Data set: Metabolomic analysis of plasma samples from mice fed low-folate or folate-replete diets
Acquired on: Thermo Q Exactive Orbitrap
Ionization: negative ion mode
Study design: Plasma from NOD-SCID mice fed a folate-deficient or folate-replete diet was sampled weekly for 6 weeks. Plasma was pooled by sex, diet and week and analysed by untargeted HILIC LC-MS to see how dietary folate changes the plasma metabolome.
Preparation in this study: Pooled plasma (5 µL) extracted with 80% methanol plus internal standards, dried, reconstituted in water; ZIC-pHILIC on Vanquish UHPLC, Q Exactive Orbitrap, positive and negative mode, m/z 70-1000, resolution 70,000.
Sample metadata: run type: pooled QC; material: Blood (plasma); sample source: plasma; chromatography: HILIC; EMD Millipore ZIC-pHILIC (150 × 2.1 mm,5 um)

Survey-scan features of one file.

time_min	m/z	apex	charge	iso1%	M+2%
9.27	310.130	3.5e4	-	-	-
9.27	242.962	2.8e4	-	-	-
9.27	381.204	2.5e4	-	-	-
9.27	200.174	2.3e4	-	-	-
9.27	195.056	2.2e4	-	-	-
9.29	356.151	1.2e5	1	19	-
9.29	146.059	1.1e5	-	-	-
9.29	334.106	9.0e4	-	-	-
9.29	109.041	8.5e4	-	-	-
9.29	183.018	8.0e4	-	-	-
9.29	125.036	7.3e4	-	-	-
9.29	357.078	6.6e4	-	-	-
9.29	341.010	4.7e4	-	-	-
9.29	201.020	4.2e4	-	-	-
9.29	133.015	3.1e4	-	-	-
9.29	303.019	3.1e4	-	-	-
9.29	373.052	3.0e4	-	-	-
9.29	461.161	2.8e4	-	-	-
9.29	254.104	2.7e4	-	-	-
9.29	239.093	2.4e4	-	-	-
9.29	226.109	2.0e4	-	-	-
9.29	137.098	1.9e4	-	-	-
9.31	378.995	1.1e5	-	-	-
9.31	124.002	6.0e4	-	-	-
9.31	216.831	5.8e4	-	-	-
9.31	136.992	5.1e4	-	-	-
9.31	322.114	4.2e4	-	-	-
9.31	253.218	2.9e4	-	-	-
9.31	145.109	2.7e4	-	-	-
9.31	269.103	2.6e4	-	-	-
9.31	288.983	2.3e4	-	-	-
9.31	281.979	2.2e4	-	-	-
9.31	351.070	2.1e4	-	-	-
9.31	117.056	2.1e4	-	-	-
9.31	145.053	2.0e4	-	-	-
9.31	456.971	1.6e4	-	-	-
9.33	202.073	5.3e4	-	-	-
9.33	356.088	5.0e4	-	-	-
9.33	426.973	4.4e4	-	-	-
9.33	223.010	3.5e4	-	-	-
